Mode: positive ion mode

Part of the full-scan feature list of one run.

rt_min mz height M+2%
2.34 283.116 8.6e1 -
2.38 217.150 9.2e1 -
2.46 247.119 9.8e1 -
2.55 167.087 2.4e2 -
2.55 121.086 2.1e2 -
2.55 131.052 1.0e2 -
2.61 368.077 1.4e2 -
2.67 281.136 2.4e2 -
2.71 220.110 4.7e2 -
2.73 219.127 2.5e2 -
2.85 203.138 1.6e2 -
2.85 233.142 1.2e2 -
2.89 231.163 8.9e1 -
2.92 474.140 5.5e2 -
2.93 319.119 1.0e2 -
3.05 501.090 3.0e2 -
3.10 231.161 1.0e2 -
3.10 235.136 3.9e2 -
3.11 229.146 1.0e2 -
3.14 448.163 7.2e2 -
3.20 205.090 5.2e2 -
3.20 189.066 2.5e2 -
3.26 561.200 2.1e2 -
3.31 359.210 9.2e1 -
3.31 158.963 8.4e1 -
3.34 265.144 1.1e2 -
3.35 231.162 3.3e2 -
3.35 757.149 8.1e1 -
3.37 599.124 9.5e1 -
3.51 611.113 1.7e2 -
3.56 347.116 8.1e1 -
3.60 582.108 2.8e3 -
3.60 1161.184 3.7e2 -
3.60 580.093 1.7e2 -
3.60 563.095 1.7e2 -
3.60 1215.090 1.0e2 -
3.61 613.094 1.3e2 -
3.61 579.085 1.2e2 -
3.64 438.162 1.4e2 -
3.64 436.147 1.2e2 -
3.64 177.053 1.7e2 -
3.66 449.081 1.8e2 -
3.67 467.087 1.5e2 -
3.70 401.138 9.4e1 -
3.73 158.961 8.6e1 -
3.78 595.116 2.5e2 -
3.78 265.144 1.1e2 -
3.80 582.107 5.1e3 7
3.80 1161.184 5.0e2 23
3.80 1741.265 4.9e2 46
3.80 563.094 3.0e2 -
3.80 583.325 1.5e2 -
3.80 1214.095 1.2e2 61
3.81 580.096 2.8e2 -
3.81 579.088 2.3e2 -
3.81 613.092 2.0e2 11
3.81 293.104 1.4e2 -
3.81 608.058 8.2e1 -
3.81 613.100 2.0e2 11
3.81 603.089 8.2e1 -
3.86 245.177 2.3e2 -
3.88 1146.190 8.5e1 -
3.89 566.115 2.4e3 -
3.91 757.134 9.1e1 -
3.92 612.117 5.2e3 -
3.92 449.077 4.3e2 -
3.92 1221.198 3.6e2 -
3.92 664.018 1.7e2 -
3.93 614.126 4.4e2 -
3.93 610.106 2.9e2 -
3.93 643.102 1.8e2 -
3.93 665.027 1.8e2 29
3.93 609.098 1.8e2 -
3.93 1275.116 1.3e2 38
3.94 633.089 8.3e1 -
3.95 515.102 1.5e2 -
3.97 757.155 1.0e2 -
3.97 728.158 8.3e1 -
3.98 291.159 1.1e2 -
3.98 422.136 9.0e1 -
4.00 595.115 2.5e2 -
4.01 337.037 2.4e2 -
4.03 209.147 1.2e2 -
4.03 652.758 1.9e2 -
4.05 566.112 5.1e3 8
4.05 1183.100 1.4e2 -
4.05 1182.107 1.0e2 -
4.05 587.090 1.0e2 -
4.06 1693.283 6.1e2 45
4.06 547.103 5.9e2 10
4.06 245.177 2.8e2 -
4.06 566.631 2.0e2 -
4.06 1131.203 1.1e2 -
4.07 1129.196 4.4e2 -
4.07 727.144 8.0e1 -
4.08 956.040 1.1e2 -
4.08 957.055 1.1e2 -
4.08 340.052 1.0e3 -
4.08 341.064 2.3e2 -
4.08 731.000 9.5e1 -
4.09 729.982 2.1e2 -
4.09 437.963 1.1e2 -
4.09 433.991 9.0e1 -
4.09 1295.083 8.0e1 -
4.10 611.115 2.1e2 -
4.12 450.080 9.2e2 -
4.12 448.070 1.5e2 -
4.12 431.068 9.8e1 -
4.14 773.126 2.6e2 -
4.15 587.097 8.2e1 -
4.16 566.114 3.0e3 6
4.16 547.103 3.0e2 -
4.16 1129.199 1.4e2 -
4.17 1183.098 8.7e1 -
4.21 595.117 2.2e3 -
4.25 237.182 1.0e2 -
4.28 1243.112 1.5e2 -
4.29 596.124 4.7e3 8
4.29 433.083 4.9e2 -
4.29 648.027 2.0e2 -
4.29 649.032 1.8e2 30
4.29 552.266 1.0e2 -
4.34 480.187 1.1e3 -
4.36 741.142 1.2e2 -
4.38 179.069 1.2e2 -
4.39 758.132 6.4e3 9
4.39 756.134 1.4e2 -
4.39 1515.241 9.6e1 -
4.40 755.119 1.2e2 -
4.41 1543.239 1.0e2 -
4.41 787.132 8.1e3 13
4.42 626.133 3.9e3 8
4.42 482.201 7.3e2 -
4.42 463.094 2.0e2 -
4.42 819.128 1.1e2 -
4.42 679.041 8.9e1 -
4.42 629.129 8.2e1 -
4.42 647.110 8.0e1 -
4.43 482.206 6.2e2 -
4.45 535.105 8.7e2 -
4.47 480.188 9.1e2 -
4.47 579.129 9.8e1 -
4.50 482.205 5.3e2 -
4.50 771.149 1.3e2 -
4.50 801.144 8.4e1 -
4.52 683.089 1.5e3 9
4.52 653.085 2.6e2 -
4.52 654.080 9.7e1 -
4.53 715.085 8.3e1 -
4.55 279.158 1.7e2 -
4.56 434.088 2.3e2 -
4.57 757.136 4.5e2 -
4.59 787.139 2.5e2 20
4.62 581.108 1.3e2 -
4.63 347.149 1.4e2 -
4.63 339.052 5.5e2 -
4.64 669.111 1.3e2 -
4.65 503.153 9.0e2 -
4.65 593.102 2.3e2 -
4.65 341.118 2.1e2 -
4.65 323.110 1.8e2 -
4.65 538.185 1.5e2 -
4.65 520.152 1.0e2 -
4.66 757.132 1.4e3 13
4.68 787.138 2.7e2 24
4.68 147.043 3.5e2 -
4.68 165.052 9.4e1 -
4.69 331.137 1.6e2 -
4.72 463.090 5.9e2 7
4.73 449.075 9.6e2 -
4.74 339.056 2.6e2 -
4.75 655.135 1.0e2 -
4.76 479.084 3.0e2 -
4.77 321.044 3.2e2 -
4.78 801.160 8.9e1 -
4.81 577.112 9.9e1 -
4.84 147.045 1.7e2 -
4.85 801.148 8.3e3 12
4.85 742.141 4.0e3 9
4.86 493.097 9.6e2 -
4.86 331.061 9.4e2 -
4.87 772.148 6.4e3 7
4.88 825.062 1.1e2 -
4.88 793.129 9.7e1 -
4.88 1541.258 9.0e1 -
4.88 824.059 8.9e1 -
4.91 655.134 6.0e2 -
4.91 347.056 2.0e2 -
4.92 463.090 8.5e1 -
4.93 301.058 1.2e2 -
4.96 579.130 1.5e2 -
4.96 567.127 1.2e2 -
5.03 639.139 3.4e3 9
5.06 609.135 4.2e2 9
5.09 347.058 1.6e2 -
5.10 577.110 9.6e2 -
5.11 447.154 8.3e1 -
5.12 625.125 6.9e2 -
5.12 741.139 1.9e3 11
5.12 317.017 1.2e2 -
5.13 569.144 1.5e2 -
5.14 595.122 1.6e2 -
5.14 802.153 8.7e1 -
5.17 771.146 1.0e3 15
5.17 799.101 1.6e2 -
5.18 639.138 9.8e1 -
5.20 433.090 1.4e2 -
5.22 209.148 1.5e2 -
5.23 353.065 6.5e2 -
5.25 859.114 1.2e3 16
5.29 494.092 2.5e3 -
5.29 1039.078 1.1e2 -
5.29 588.037 8.4e1 -
5.29 985.172 2.8e3 17
5.29 495.106 8.2e2 -
5.29 492.094 1.8e2 -
5.29 331.064 1.6e2 -
5.30 496.098 1.8e2 -
5.32 463.090 9.1e2 -
5.32 829.109 2.8e2 18
5.32 214.174 1.8e2 -
5.32 955.164 1.3e2 -
5.33 507.074 1.8e2 -
5.34 799.100 8.0e1 -
5.35 191.138 1.0e2 -
5.35 133.103 9.3e1 -
5.35 393.168 8.3e1 -
5.40 835.190 8.6e1 -
5.47 659.141 1.5e2 -
5.50 744.151 1.2e2 -
5.51 831.157 5.7e2 -
5.51 493.098 9.7e2 -
5.51 331.063 1.2e2 -
5.52 494.099 2.4e2 -
5.52 745.142 1.4e2 -
5.52 771.155 9.4e1 -
5.53 689.150 1.3e3 10
5.53 719.158 8.6e2 12
5.53 515.118 2.9e2 -
5.53 754.194 1.3e2 -
5.56 801.158 1.5e2 -
5.63 659.145 2.9e2 -
5.64 719.164 2.2e2 -
5.65 599.259 8.5e1 -
5.67 801.154 3.9e2 -
5.68 567.125 1.7e2 -
5.70 659.113 8.1e1 -
5.72 689.150 1.4e3 11
5.74 771.148 1.3e2 -
5.77 411.010 5.7e2 9
5.77 331.065 9.7e1 -
5.77 213.144 9.4e1 -
5.80 579.092 2.1e2 -
5.83 557.125 2.9e2 -
5.94 1461.239 3.3e2 -
5.94 1463.908 1.8e2 -
6.04 469.078 9.2e1 -
6.05 699.135 2.4e2 -
6.07 659.142 1.1e2 -
6.13 690.154 9.5e1 -
6.22 557.127 9.2e1 -
6.28 689.150 1.5e2 -
6.32 399.178 1.1e2 -
6.32 179.142 9.9e1 -
6.33 430.106 1.1e2 -
6.39 824.234 1.3e2 -
6.40 761.164 2.3e3 12
6.40 557.122 1.0e3 8
6.40 796.193 5.5e2 14
6.40 801.152 3.5e2 -
6.40 873.102 1.4e2 -
6.41 796.200 5.2e2 15
6.41 547.250 1.1e2 -
6.41 1579.307 1.0e2 -
6.48 419.073 9.7e1 -
6.99 599.259 1.1e2 -
7.08 331.060 8.9e2 -
7.11 527.116 5.5e2 -
7.16 275.183 1.0e3 -
7.16 710.310 9.6e2 -
7.16 293.195 7.9e2 -
7.16 711.314 7.2e2 51
7.16 364.112 2.2e2 -
7.16 681.362 2.1e2 -
7.16 294.203 1.7e2 -
7.16 715.315 1.5e2 -
7.16 383.132 1.5e2 -
7.16 679.382 1.4e2 -
7.16 149.132 1.3e2 -
7.16 257.184 8.8e1 -
7.16 385.131 8.7e1 -
7.16 603.384 8.0e1 -
7.17 351.192 8.3e2 -
7.17 195.133 3.3e2 -
7.17 276.193 2.9e2 -
7.17 505.317 1.2e2 -
7.17 266.052 8.9e1 -
7.31 527.117 3.3e2 -
7.53 165.126 1.6e2 -
7.53 147.117 1.2e2 -
7.59 385.146 1.3e2 74
7.59 366.132 1.1e2 -
7.59 714.342 1.0e3 -
7.59 213.141 1.3e2 -
7.59 712.349 8.2e1 -
7.59 489.320 8.0e1 -
7.60 353.208 8.9e2 6
7.60 295.210 8.7e2 -
7.60 715.348 8.3e2 54
7.60 277.204 5.6e2 -
7.60 195.131 5.1e2 -
7.60 685.394 2.4e2 12
7.60 149.132 2.0e2 -
7.60 507.333 1.9e2 -
7.60 719.343 1.8e2 -
7.60 683.413 1.8e2 -
7.60 213.144 1.6e2 -
7.60 307.072 1.2e2 -
7.60 266.051 1.2e2 -
7.60 159.116 9.7e1 -
7.60 196.138 8.0e1 -
7.61 177.126 9.1e1 -
7.70 453.248 2.1e2 -
7.70 238.060 1.5e2 -
7.70 162.133 1.4e2 -
7.70 137.134 8.2e1 -
7.70 482.198 8.7e2 -
7.70 179.134 7.3e2 -
7.70 161.127 5.9e2 -
7.70 483.204 4.7e2 -
7.70 197.148 2.8e2 -
7.70 485.210 2.1e2 -
7.70 269.074 1.8e2 -
7.70 180.143 1.7e2 -
7.70 279.079 1.3e2 -
7.70 119.088 1.0e2 -
7.70 237.139 9.0e1 -
7.70 487.207 8.5e1 -
7.70 749.239 8.2e1 -
7.72 238.056 1.5e2 -
7.93 257.218 1.2e2 -
7.93 602.310 1.1e2 -
7.94 607.260 1.5e2 -
7.94 301.239 1.4e2 -
7.95 549.265 5.9e2 10
7.95 531.257 1.2e2 -
7.96 567.276 2.2e2 -
7.96 639.193 9.2e1 -
7.97 638.193 1.2e2 -
8.07 158.961 1.3e2 -
8.23 158.963 1.2e2 -
8.35 158.961 1.3e2 -
9.10 404.184 2.4e2 -
9.10 790.315 1.4e2 -
9.11 387.152 1.4e3 -
9.11 388.160 4.3e2 -
9.11 418.195 1.7e2 -
9.11 795.263 1.7e2 -
9.11 474.216 1.5e2 -
9.11 466.196 1.4e2 -
9.11 267.112 1.0e2 -
9.11 433.212 9.1e1 -
9.12 409.138 3.2e2 -
9.12 105.074 2.1e2 -
9.12 121.068 1.2e2 -
9.12 433.219 9.3e1 -
9.12 121.066 1.1e2 -
9.14 432.210 3.4e2 -
9.18 158.963 9.6e1 -
9.28 158.963 8.2e1 -
10.05 415.184 8.6e1 -
10.05 460.241 1.1e2 -
10.24 337.221 9.8e1 -
10.29 694.347 2.3e2 -
10.29 497.277 2.0e2 -
10.30 353.249 4.6e2 -
10.30 730.228 1.5e2 -
10.31 699.299 4.3e2 -
10.31 367.125 1.1e2 -
10.34 261.211 9.6e1 -
10.36 694.339 2.3e2 -
10.36 701.299 9.7e1 -
10.42 476.244 4.8e2 8
10.46 518.282 1.6e3 -
10.47 158.962 8.9e1 -
10.48 521.238 8.3e1 -
10.48 492.243 8.0e1 -
10.52 520.247 3.0e2 -
10.57 694.344 1.8e2 -
10.58 353.249 3.2e2 -
10.58 699.300 2.8e2 -
10.58 293.199 1.1e2 -
10.60 730.222 9.6e1 -
10.60 700.302 1.1e2 -
10.61 335.240 1.3e2 -
10.66 476.242 3.2e2 -
10.67 476.246 3.4e2 -
10.71 518.286 7.8e2 -
10.71 477.250 8.6e1 -
10.74 519.289 2.4e2 -
